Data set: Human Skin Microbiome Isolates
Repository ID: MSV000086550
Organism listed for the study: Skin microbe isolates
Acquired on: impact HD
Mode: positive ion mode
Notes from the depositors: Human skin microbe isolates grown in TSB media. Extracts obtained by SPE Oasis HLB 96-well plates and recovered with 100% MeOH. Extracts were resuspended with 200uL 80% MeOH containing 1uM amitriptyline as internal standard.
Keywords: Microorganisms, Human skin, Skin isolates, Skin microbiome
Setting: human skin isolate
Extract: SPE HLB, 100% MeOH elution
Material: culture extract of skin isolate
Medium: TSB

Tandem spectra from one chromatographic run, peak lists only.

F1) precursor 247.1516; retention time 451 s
124.061/100, 148.064/19, 165.092/11, 120.052/8, 107.032/8, 154.050/8, 83.029/6, 98.031/6, 149.067/4, 125.067/4, 153.044/2

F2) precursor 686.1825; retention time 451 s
355.062/100, 299.051/72, 223.047/55, 225.025/34, 284.997/29, 356.064/26, 300.053/18, 359.019/17, 224.048/16, 281.038/16, 357.056/15, 301.051/15, 282.042/14, 429.080/12, 371.096/10, 282.267/10, 297.069/10, 266.983/9, 430.086/9, 298.071/9, 372.094/7, 286.997/7

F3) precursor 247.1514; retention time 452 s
124.061/100, 148.063/30, 120.054/17, 154.051/12, 165.092/12, 107.032/9, 125.065/7, 83.029/6, 189.095/5, 217.116/4, 70.032/4, 98.030/3, 153.044/3, 174.108/3

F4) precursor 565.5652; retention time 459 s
282.267/100, 310.298/87, 283.268/22, 311.304/22, 281.284/17, 309.315/17, 299.296/15, 327.325/15, 300.298/7, 284.280/6, 328.331/5, 312.315/4, 190.881/3, 191.056/2

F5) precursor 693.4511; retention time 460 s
693.451/100, 311.283/7, 523.472/3, 524.480/2, 190.882/2, 109.074/1, 691.461/1, 284.801/1, 437.196/1, 578.521/1

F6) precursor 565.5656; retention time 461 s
282.268/100, 310.301/90, 311.302/26, 281.282/21, 299.294/19, 309.313/16, 283.266/12, 327.330/9, 284.284/6, 312.316/6, 300.295/5, 211.130/5, 151.054/4

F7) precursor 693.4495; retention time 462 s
693.449/100, 311.286/15, 523.467/4, 190.884/4

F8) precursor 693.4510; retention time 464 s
693.450/100, 311.282/12, 523.469/4, 190.882/3, 312.280/2, 691.308/2, 187.974/2

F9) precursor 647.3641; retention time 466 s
647.364/100, 441.286/6, 347.168/3, 107.940/2, 591.398/2, 291.106/2

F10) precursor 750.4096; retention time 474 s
709.383/100, 711.383/49, 710.386/48, 712.383/22, 713.386/3, 198.956/3, 695.353/2, 714.393/2, 693.352/2, 750.410/1, 283.251/1

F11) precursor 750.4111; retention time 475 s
709.382/100, 711.383/55, 710.386/39, 712.383/23, 713.390/4, 693.349/3, 198.958/2, 750.415/1, 694.351/1, 696.346/1, 271.097/1

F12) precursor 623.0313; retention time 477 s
540.004/100, 623.031/80, 477.985/38, 558.015/34, 393.963/24, 475.991/23, 455.982/18, 415.966/15, 413.969/14, 331.943/14, 351.952/10, 541.003/9, 289.929/6, 457.979/6, 395.960/5, 329.947/5, 373.958/5, 291.925/5, 333.941/4, 290.914/4, 287.936/4, 269.924/4

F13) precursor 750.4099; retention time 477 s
709.383/100, 711.383/51, 710.385/46, 712.385/21, 283.249/5, 311.284/3, 693.345/3, 713.386/2, 694.352/2, 312.288/2, 750.401/1, 284.253/1, 653.312/1

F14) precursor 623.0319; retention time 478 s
540.003/100, 623.031/79, 477.985/35, 558.015/30, 475.989/23, 393.964/23, 455.980/17, 415.966/14, 413.971/13, 331.943/12, 351.950/10, 541.004/9, 289.931/7, 269.924/5, 125.966/5, 329.945/5, 457.978/4, 290.916/4, 287.934/4, 291.925/4, 395.961/4, 309.939/3

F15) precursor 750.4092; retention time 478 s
709.383/100, 710.386/56, 711.383/55, 712.384/13, 311.284/12, 283.249/12, 693.361/5, 713.384/5, 748.579/3, 198.956/3, 312.287/3, 284.253/2, 695.346/2, 653.326/1, 747.573/1

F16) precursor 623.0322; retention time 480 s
540.004/100, 623.032/87, 477.986/40, 558.016/31, 393.965/24, 475.989/20, 455.983/18, 413.970/17, 415.967/13, 331.944/12, 289.932/10, 541.007/9, 351.949/8, 457.980/6, 269.925/5, 290.917/5, 373.956/5, 353.946/5, 333.940/5, 125.965/4, 329.948/4, 245.922/4

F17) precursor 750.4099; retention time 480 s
709.383/100, 711.382/46, 710.384/43, 311.283/32, 283.250/25, 712.383/20, 284.250/5, 312.288/4, 748.578/4, 713.386/4, 198.955/2, 693.349/2, 482.304/2, 750.415/2, 694.353/2, 748.371/2, 285.263/2, 696.349/2

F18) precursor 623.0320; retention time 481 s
540.004/100, 623.032/91, 477.985/36, 558.015/35, 475.988/25, 393.963/25, 455.982/20, 413.972/14, 415.965/14, 331.943/10, 289.931/10, 541.004/10, 351.952/8, 457.978/6, 287.936/5, 269.923/5, 311.936/5, 395.956/5, 290.914/5, 353.947/5, 125.965/5, 478.979/4

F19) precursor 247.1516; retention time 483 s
124.061/100, 148.063/24, 107.033/13, 125.064/12, 165.092/9, 83.029/5, 154.050/4, 189.093/3, 149.070/3, 120.055/3, 98.033/2, 172.092/2, 153.042/2

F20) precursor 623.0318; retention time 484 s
540.004/100, 623.031/89, 477.985/37, 558.015/32, 393.963/22, 475.990/19, 455.985/17, 413.970/14, 415.966/13, 331.943/10, 351.950/9, 541.005/9, 289.930/5, 125.967/5, 353.943/5, 333.941/5, 457.978/5, 478.978/4, 373.955/4, 329.947/4, 395.959/4

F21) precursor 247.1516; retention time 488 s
124.061/100, 148.063/34, 107.033/14, 165.093/13, 125.064/7, 120.055/5, 154.052/4, 83.031/3, 149.064/3, 98.030/2

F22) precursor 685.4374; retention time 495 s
685.437/100

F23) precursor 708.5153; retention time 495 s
551.327/100, 607.390/86, 495.262/70, 663.450/58, 608.395/49, 552.331/40, 664.462/31, 496.268/22, 609.400/13, 439.194/11, 665.461/9, 553.329/7, 226.935/4, 440.198/4, 537.482/3

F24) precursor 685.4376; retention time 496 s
685.437/100

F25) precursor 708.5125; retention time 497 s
551.328/100, 607.390/93, 495.262/89, 663.456/62, 608.395/38, 552.330/34, 664.457/30, 496.268/25, 439.198/14, 553.330/12, 665.462/12, 609.394/11, 497.273/5, 440.201/4, 537.489/3, 383.128/3, 687.472/2, 666.463/2, 577.523/2, 107.939/2, 237.096/2, 610.423/2

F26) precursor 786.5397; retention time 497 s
124.061/100, 607.390/71, 551.327/68, 122.070/57, 105.042/51, 495.263/45, 663.455/40, 608.392/34, 552.329/24, 664.459/20, 496.266/17, 439.194/9, 553.335/9, 123.070/7, 609.393/7, 106.045/6, 125.061/4, 665.461/4, 497.267/3, 125.046/3, 784.560/2, 124.010/2

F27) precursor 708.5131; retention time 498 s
551.327/100, 495.262/92, 607.391/85, 663.454/65, 608.396/43, 552.331/37, 496.265/29, 664.458/29, 439.198/14, 609.398/9, 497.273/7, 553.333/7, 440.201/6, 665.456/5, 666.453/2, 383.136/2, 551.269/2, 687.473/2, 708.512/2, 577.518/1, 705.340/1

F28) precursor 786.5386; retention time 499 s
124.061/100, 551.327/69, 495.263/67, 607.391/67, 122.070/66, 105.041/61, 663.452/47, 608.397/29, 552.330/27, 664.461/23, 496.264/14, 439.199/13, 609.399/8, 123.073/7, 665.461/6, 106.045/5, 125.065/5, 125.047/3, 784.543/3, 124.013/3, 553.337/3, 497.272/2

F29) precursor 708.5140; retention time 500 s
607.389/100, 551.327/96, 495.263/91, 663.454/60, 608.396/39, 552.329/39, 496.267/33, 664.460/29, 439.200/12, 609.397/11, 665.458/9, 553.333/7, 440.199/5, 497.275/4, 554.338/3, 708.505/2, 705.481/2, 383.128/2, 107.937/2, 705.375/1, 551.889/1, 610.403/1

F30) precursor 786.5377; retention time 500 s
124.061/100, 551.327/73, 105.041/65, 122.071/57, 607.391/57, 495.262/55, 663.453/41, 608.394/27, 664.461/23, 552.331/20, 496.268/18, 125.064/11, 439.199/8, 553.333/6, 123.073/5, 665.462/5, 497.264/4, 103.025/3, 609.396/3, 440.195/2, 784.539/2

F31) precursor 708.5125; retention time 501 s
551.327/100, 607.389/93, 495.263/88, 663.454/60, 552.329/43, 608.393/39, 664.458/38, 496.266/24, 439.200/16, 609.397/9, 665.457/9, 553.338/7, 440.205/4, 383.131/4, 497.267/4, 610.396/2, 537.488/2, 687.482/1, 607.313/1, 608.502/1

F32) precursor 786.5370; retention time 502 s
124.061/100, 551.326/59, 105.042/56, 495.264/55, 122.070/51, 607.391/48, 663.455/42, 608.394/29, 552.331/22, 664.458/21, 496.266/20, 439.197/7, 125.063/7, 609.399/6, 123.072/5, 497.268/5, 553.334/5, 106.044/5, 440.197/4, 665.460/4, 124.013/2, 610.411/2

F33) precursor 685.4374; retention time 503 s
685.437/100

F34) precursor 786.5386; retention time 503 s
124.061/100, 607.391/64, 551.327/60, 495.262/47, 663.455/44, 122.070/41, 105.042/39, 608.395/27, 552.328/22, 664.457/21, 496.266/15, 125.063/8, 439.199/8, 609.400/5, 106.046/5, 553.337/5, 123.071/5, 665.458/5, 440.201/4, 497.267/4, 124.013/3, 79.022/2

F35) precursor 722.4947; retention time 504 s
685.437/100, 686.440/32, 551.326/13, 495.263/13, 607.389/10, 663.455/6, 552.331/5, 608.395/4, 496.265/4, 687.444/3, 664.457/3, 439.198/2, 703.444/1, 609.397/1, 553.334/1

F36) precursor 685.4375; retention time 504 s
685.438/100

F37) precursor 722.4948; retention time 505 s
685.438/100, 686.440/32, 495.263/14, 551.328/14, 607.391/11, 663.455/6, 552.329/6, 608.393/5, 664.459/4, 496.267/3, 687.442/2, 439.199/2, 703.451/1

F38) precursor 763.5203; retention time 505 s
101.042/100, 551.328/30, 607.389/24, 495.262/24, 663.449/21, 102.099/19, 608.397/11, 102.046/11, 664.316/8, 664.453/8, 496.268/6, 552.329/6, 440.204/4

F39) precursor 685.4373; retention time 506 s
685.437/100

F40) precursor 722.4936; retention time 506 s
685.437/100, 686.440/32, 551.326/12, 495.262/11, 607.389/9, 663.454/5, 552.329/4, 608.392/4, 496.268/3, 687.446/3, 664.455/3, 439.198/2, 703.447/1

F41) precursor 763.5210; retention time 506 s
101.042/100, 607.391/35, 495.265/25, 102.098/20, 551.332/15, 664.459/12, 663.454/9, 608.393/9, 439.206/7, 496.265/6, 552.328/6, 553.340/5, 132.963/5, 104.081/5, 158.941/5, 102.048/4

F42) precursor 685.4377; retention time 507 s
685.437/100

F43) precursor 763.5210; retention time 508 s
101.042/100, 551.328/19, 607.397/12, 102.099/11, 495.263/10, 663.448/9, 608.402/9, 664.445/6, 552.329/6, 102.045/6, 664.325/5, 100.047/5

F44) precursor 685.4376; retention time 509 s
685.438/100

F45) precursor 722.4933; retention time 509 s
685.438/100, 686.441/33, 495.264/11, 551.328/10, 607.391/8, 663.456/4, 552.330/4, 608.395/3, 687.444/3, 496.267/3, 664.454/3, 439.198/2, 703.451/1, 553.334/1

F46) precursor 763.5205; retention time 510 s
101.042/100, 551.325/18, 495.262/18, 102.099/13, 607.389/13, 608.390/12, 552.331/8, 663.451/8, 102.045/8, 439.199/5, 664.463/4, 666.322/4, 664.316/4

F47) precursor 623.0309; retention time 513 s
540.005/100, 623.032/75, 477.987/31, 558.015/27, 393.965/25, 455.984/21, 475.989/19, 415.967/15, 541.008/13, 331.948/12, 413.973/9, 351.954/8, 457.980/8, 329.950/6, 289.932/6, 478.981/6, 333.943/5, 353.949/4, 395.961/4, 292.913/4, 290.917/4, 349.957/4

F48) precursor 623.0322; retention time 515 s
540.003/100, 623.030/72, 477.986/36, 558.014/30, 475.989/24, 393.963/19, 455.982/17, 413.972/17, 331.944/11, 541.008/10, 415.966/9, 351.948/8, 290.913/6, 289.933/5, 373.957/5, 287.936/5, 269.923/5, 391.973/5, 353.945/4, 333.936/4, 457.976/4, 329.946/4

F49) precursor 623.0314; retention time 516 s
540.003/100, 623.033/80, 477.988/36, 558.015/34, 393.964/24, 475.988/24, 415.968/14, 455.982/14, 541.004/12, 413.975/9, 331.946/8, 351.951/7, 353.945/7, 457.980/7, 289.933/7, 373.956/5, 274.918/4, 287.937/4, 395.962/4, 478.984/4, 291.924/4

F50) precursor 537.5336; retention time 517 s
282.267/100, 283.268/18, 281.283/15, 299.294/13, 300.293/3, 256.248/3, 284.281/3, 311.283/2, 310.299/2, 535.323/2, 158.942/2, 254.234/2, 90.947/2, 207.940/1, 264.255/1, 374.157/1, 304.973/1

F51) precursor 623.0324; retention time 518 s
540.004/100, 623.032/95, 477.984/40, 558.012/28, 475.987/25, 393.961/19, 331.943/17, 455.981/17, 415.966/14, 413.969/11, 457.977/8, 541.009/7, 353.945/7, 351.953/6, 289.929/6, 395.955/6, 287.933/6, 204.957/5, 352.939/5, 269.927/5, 373.958/5, 559.014/4

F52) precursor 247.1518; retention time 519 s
124.061/100, 148.063/23, 107.032/10, 165.092/7, 125.063/7, 83.028/4, 189.094/3, 120.055/2, 149.070/2, 66.000/1

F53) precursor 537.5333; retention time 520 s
282.267/100, 299.294/19, 283.270/18, 281.282/15, 300.301/5, 284.278/3, 256.249/3, 311.285/2, 537.533/2

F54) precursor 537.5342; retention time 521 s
282.267/100, 283.271/19, 299.294/18, 281.283/16, 300.296/4, 158.940/3, 256.251/2, 311.284/1, 207.939/1, 284.278/1, 537.534/1, 535.323/1

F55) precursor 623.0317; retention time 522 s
540.004/100, 623.032/96, 558.019/39, 477.984/36, 393.965/25, 475.988/23, 415.967/22, 455.981/16, 331.944/14, 351.950/13, 413.972/12, 541.010/12, 457.974/8, 287.932/8, 290.917/7, 269.924/6, 329.948/6, 274.913/5

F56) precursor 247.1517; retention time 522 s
124.061/100, 148.063/22, 107.033/11, 165.092/9, 125.065/6, 83.029/5, 120.053/2, 149.063/2, 166.097/1

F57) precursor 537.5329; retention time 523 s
282.267/100, 283.271/24, 299.294/21, 281.284/10, 300.301/6, 256.249/6, 284.279/5, 311.281/3, 158.943/3, 90.946/2, 226.933/2, 264.258/2, 426.798/1, 254.238/1

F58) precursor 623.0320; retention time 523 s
623.033/100, 540.004/100, 477.985/56, 558.012/36, 393.964/27, 455.978/23, 475.992/21, 415.966/12, 331.942/11, 269.923/10, 541.005/9, 457.980/8, 413.971/7, 289.927/6, 351.953/6, 333.937/5, 287.933/5, 290.917/5, 125.967/4

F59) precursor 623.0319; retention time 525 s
540.003/100, 623.031/75, 477.983/32, 558.014/31, 475.987/23, 393.963/19, 413.971/19, 455.982/18, 415.965/13, 541.007/11, 331.943/10, 457.978/7, 351.949/7, 329.948/5, 274.916/5, 333.935/5, 125.964/5, 478.978/5, 290.914/5, 291.928/4, 269.922/4, 289.932/4

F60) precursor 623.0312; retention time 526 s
540.004/100, 623.030/92, 477.986/41, 558.015/36, 393.965/24, 475.988/23, 455.981/20, 415.968/15, 413.972/12, 331.943/12, 541.010/10, 351.953/10, 289.932/8, 287.936/8, 329.955/7, 411.975/6, 90.946/5, 125.967/5, 478.981/5, 290.912/5, 391.968/4, 559.017/4
